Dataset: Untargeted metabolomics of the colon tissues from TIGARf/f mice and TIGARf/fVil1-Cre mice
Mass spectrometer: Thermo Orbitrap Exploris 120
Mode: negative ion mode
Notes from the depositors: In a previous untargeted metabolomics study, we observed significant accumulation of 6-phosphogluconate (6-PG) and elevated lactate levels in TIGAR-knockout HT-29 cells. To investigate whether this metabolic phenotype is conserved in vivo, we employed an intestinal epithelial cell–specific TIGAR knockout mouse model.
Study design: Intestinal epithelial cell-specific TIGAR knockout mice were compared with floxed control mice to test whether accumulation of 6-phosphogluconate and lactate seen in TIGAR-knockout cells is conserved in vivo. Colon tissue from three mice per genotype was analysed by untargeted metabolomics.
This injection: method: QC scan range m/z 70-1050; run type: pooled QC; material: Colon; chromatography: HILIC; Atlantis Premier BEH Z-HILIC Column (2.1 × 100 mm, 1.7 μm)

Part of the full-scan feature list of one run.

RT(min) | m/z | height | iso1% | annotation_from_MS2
3.52 | 160.8420 | 1.6e6 | - |
3.52 | 270.7978 | 1.5e6 | - |
3.52 | 186.9246 | 1.5e6 | - |
3.52 | 198.9542 | 1.5e6 | - |
3.52 | 177.8600 | 8.4e5 | - |
3.52 | 174.8608 | 7.9e5 | - |
3.52 | 116.9285 | 7.8e5 | - |
3.52 | 176.8589 | 6.7e5 | - |
3.52 | 179.8604 | 6.5e5 | - |
3.52 | 200.8061 | 6.3e5 | - |
3.52 | 502.6321 | 5.8e5 | - |
3.52 | 258.9210 | 5.1e5 | - |
3.52 | 212.8393 | 5.1e5 | - |
3.52 | 272.7949 | 4.6e5 | - |
3.52 | 152.9366 | 4.2e5 | - |
3.52 | 562.5880 | 4.1e5 | - |
3.52 | 169.8312 | 3.9e5 | - |
3.52 | 560.5908 | 3.8e5 | - |
3.52 | 160.9355 | 3.5e5 | - |
3.52 | 444.6732 | 3.2e5 | - |
3.52 | 170.8292 | 2.5e5 | - |
3.52 | 121.0156 | 2.5e5 | - |
3.52 | 442.6765 | 2.4e5 | - |
3.53 | 134.8946 | 1.4e7 | - |
3.53 | 136.8916 | 4.5e6 | - |
3.53 | 135.8948 | 1.7e6 | - |
3.53 | 153.8685 | 1.1e6 | - |
3.53 | 132.9002 | 7.8e5 | - |
3.53 | 198.8090 | 4.8e5 | - |
3.53 | 132.8678 | 3.3e5 | - |
3.53 | 810.3957 | 2.5e5 | - |
3.54 | 197.8079 | 1.8e6 | - |
3.54 | 195.8108 | 1.5e6 | - |
3.54 | 112.0516 | 9.9e5 | - | C4H6N3O-
3.54 | 199.8050 | 9.5e5 | - |
3.54 | 85.0043 | 8.7e5 | - |
3.54 | 144.8663 | 3.4e5 | - |
3.54 | 143.8685 | 2.8e5 | - |
3.55 | 119.9470 | 1.1e6 | - |
3.56 | 116.9725 | 4.2e5 | - |
3.60 | 146.9659 | 3.9e6 | - |
3.61 | 83.0251 | 5.5e5 | - |
3.63 | 85.0043 | 6.6e5 | - |
3.63 | 387.0256 | 5.0e5 | 13 |
3.63 | 143.9914 | 8.0e5 | - |
3.63 | 469.0289 | 2.9e5 | 17 |
3.63 | 551.0321 | 2.5e5 | - |
3.64 | 305.0230 | 6.7e5 | - |
3.68 | 83.0250 | 5.3e5 | - |
3.70 | 143.9914 | 8.0e5 | - |
3.72 | 111.0200 | 4.4e5 | - |
3.72 | 126.9050 | 3.4e5 | - |
3.73 | 134.0472 | 4.5e5 | - | C5H4N5-
3.73 | 120.0317 | 3.9e5 | - |
3.74 | 85.0043 | 1.2e6 | 3 |
3.75 | 141.0169 | 9.6e6 | 5 |
3.75 | 156.9908 | 7.7e6 | 5 |
3.75 | 336.9709 | 1.5e6 | 10 |
3.75 | 221.0306 | 1.5e6 | 3 |
3.75 | 352.9442 | 1.5e6 | 11 |
3.75 | 238.9939 | 1.2e6 | 7 |
3.75 | 434.9474 | 9.6e5 | 13 |
3.75 | 254.9678 | 8.2e5 | 10 |
3.75 | 159.9653 | 7.3e5 | - |
3.75 | 320.9970 | 7.2e5 | 11 |
3.75 | 450.9214 | 7.1e5 | 9 |
3.75 | 223.0200 | 5.9e5 | - |
3.75 | 418.9735 | 5.4e5 | 10 |
3.75 | 532.9246 | 4.4e5 | 22 |
3.75 | 548.8986 | 3.1e5 | - |
3.75 | 630.9017 | 3.0e5 | - |
3.75 | 235.9735 | 3.0e5 | - |
3.75 | 768.8143 | 2.7e5 | 19 |
3.75 | 646.8754 | 2.5e5 | - |
3.75 | 516.9508 | 2.3e5 | 11 |
3.75 | 686.8108 | 2.3e5 | 18 |
3.76 | 89.0244 | 1.8e6 | 5 |
3.76 | 83.0251 | 1.4e6 | 4 |
3.76 | 119.0170 | 4.6e5 | 9 |
3.76 | 670.8370 | 2.6e5 | 21 |
3.77 | 134.0472 | 5.0e5 | - | C5H4N5-
3.77 | 85.0043 | 8.3e5 | - |
3.80 | 126.9050 | 3.4e5 | - |
3.80 | 116.9285 | 2.8e5 | - |
3.81 | 162.9399 | 4.9e5 | - |
3.81 | 154.9474 | 3.8e5 | - |
3.81 | 172.9579 | 2.5e5 | - |
3.84 | 116.9725 | 3.0e5 | - |
3.85 | 85.0043 | 6.4e5 | - |
3.87 | 143.9914 | 8.8e5 | 3 |
3.89 | 119.9470 | 2.7e5 | - |
3.90 | 120.0320 | 3.5e5 | - |
3.90 | 116.9725 | 2.9e5 | - |
3.92 | 119.9470 | 3.3e5 | - |
3.92 | 305.0230 | 7.4e5 | - |
3.93 | 116.9285 | 4.7e5 | - |
3.97 | 469.0288 | 2.4e5 | 14 |
3.99 | 387.0255 | 4.5e5 | 13 |
3.99 | 124.0072 | 2.2e5 | - | C2H6NO3S-
4.00 | 167.0210 | 2.0e6 | 7 |
4.00 | 85.0043 | 6.6e5 | - |
4.00 | 112.0516 | 8.5e5 | - | C4H6N3O-
4.01 | 146.9659 | 4.2e6 | - |
4.01 | 194.9058 | 3.0e5 | - |
4.02 | 206.0104 | 6.3e5 | - |
4.02 | 116.9285 | 5.8e5 | - |
4.02 | 79.9571 | 2.3e5 | - |
4.03 | 145.0142 | 1.5e6 | 6 | C5H5O5-
4.03 | 115.0037 | 2.8e5 | - |
4.03 | 71.0138 | 2.7e5 | - |
4.03 | 208.9849 | 6.0e6 | 2 |
4.03 | 711.9933 | 4.0e5 | 18 |
4.03 | 500.0032 | 2.3e5 | - |
4.04 | 564.9969 | 9.7e5 | 14 |
4.04 | 201.0709 | 7.4e5 | 15 |
4.04 | 793.0441 | 4.1e5 | 27 |
4.04 | 580.9711 | 3.3e5 | - |
4.04 | 396.0043 | 2.9e5 | - |
4.04 | 245.0124 | 2.5e5 | - |
4.05 | 124.0074 | 5.2e7 | 0 | C2H7NO3S [M-H]-
4.05 | 202.0788 | 1.8e6 | 8 |
4.05 | 134.8946 | 1.7e6 | - |
4.05 | 79.9573 | 1.6e6 | - |
4.05 | 125.0107 | 1.3e6 | - |
4.05 | 203.0867 | 1.3e6 | - |
4.05 | 418.0000 | 1.0e6 | 10 |
4.05 | 249.0219 | 8.2e5 | - |
4.05 | 543.0166 | 6.2e5 | 15 |
4.05 | 521.0331 | 5.7e5 | - |
4.05 | 136.8916 | 5.3e5 | - |
4.05 | 499.0508 | 3.8e5 | - |
4.05 | 125.0068 | 3.6e5 | - |
4.05 | 396.0188 | 3.5e5 | - |
4.05 | 205.9220 | 3.3e5 | - |
4.05 | 815.0258 | 3.3e5 | 24 |
4.05 | 771.0624 | 3.1e5 | - |
4.05 | 374.0360 | 2.3e5 | - |
4.05 | 749.0806 | 2.2e5 | - |
4.06 | 271.0039 | 9.0e6 | 4 | C4H12N2NaO6S2-
4.06 | 112.0516 | 1.1e6 | - | C4H6N3O-
4.06 | 286.9778 | 4.0e5 | - |
4.06 | 128.0353 | 2.8e5 | - |
4.07 | 89.0244 | 1.3e6 | - |
4.07 | 85.0043 | 8.8e5 | - |
4.07 | 130.0621 | 5.4e5 | - | C4H8N3O2-
4.07 | 179.0560 | 4.2e5 | - | C6H11O6-
4.07 | 424.0548 | 3.0e5 | - |
4.07 | 571.0522 | 2.7e5 | - |
4.07 | 88.0404 | 5.4e6 | 4 |
4.07 | 120.0316 | 2.1e6 | 4 |
4.07 | 277.0587 | 1.6e6 | 7 |
4.07 | 93.0206 | 1.1e6 | - |
4.07 | 84.9907 | 4.2e5 | - |
4.07 | 145.0267 | 3.0e5 | - |
4.07 | 96.0203 | 2.7e5 | - |
4.07 | 144.0315 | 2.6e5 | - |
4.07 | 80.0016 | 2.5e5 | - |
4.07 | 135.0424 | 2.4e5 | - |
4.08 | 283.1135 | 8.6e5 | - |
4.08 | 215.0398 | 7.2e5 | - |
4.08 | 212.0652 | 5.4e5 | - |
4.08 | 173.0179 | 2.6e5 | - |
4.10 | 116.9285 | 4.9e5 | - |
4.10 | 119.9469 | 2.8e5 | - |
4.14 | 119.9470 | 2.8e5 | - |
4.16 | 116.9725 | 2.5e5 | - |
4.18 | 85.0043 | 5.7e5 | - |
4.19 | 83.0250 | 5.6e5 | - | C3H3N2O-
4.20 | 89.0244 | 1.1e6 | - |
4.21 | 143.9914 | 8.5e5 | - |
4.21 | 116.9285 | 5.9e5 | - |
4.22 | 154.9474 | 3.7e5 | - |
4.22 | 126.9050 | 3.6e5 | - |
4.23 | 142.0202 | 9.5e5 | - |
4.24 | 83.0250 | 9.6e5 | - | C3H3N2O-
4.25 | 108.0124 | 1.2e6 | - |
4.25 | 190.0155 | 9.5e5 | - |
4.25 | 221.0307 | 7.3e5 | - |
4.25 | 354.0212 | 5.0e5 | - |
4.25 | 600.0307 | 4.6e5 | - |
4.25 | 518.0274 | 4.2e5 | - |
4.25 | 436.0244 | 3.9e5 | - |
4.25 | 192.9899 | 3.1e5 | - |
4.25 | 272.0185 | 2.8e5 | - |
4.25 | 99.0064 | 2.5e5 | - |
4.25 | 141.0169 | 5.8e7 | 5 |
4.25 | 305.0230 | 1.9e7 | 9 |
4.25 | 387.0255 | 1.5e7 | 10 |
4.25 | 223.0199 | 1.1e7 | 7 |
4.25 | 469.0288 | 8.9e6 | 14 |
4.25 | 551.0320 | 8.8e6 | 18 |
4.25 | 633.0349 | 6.2e6 | 18 |
4.25 | 715.0381 | 4.1e6 | 18 |
4.25 | 202.0788 | 2.6e6 | 8 |
4.25 | 143.9914 | 2.3e6 | - |
4.25 | 203.0868 | 1.7e6 | - |
4.25 | 797.0410 | 1.5e6 | 17 |
4.25 | 738.9994 | 1.4e6 | 17 |
4.25 | 89.0244 | 1.3e6 | - |
4.25 | 201.0709 | 8.3e5 | - |
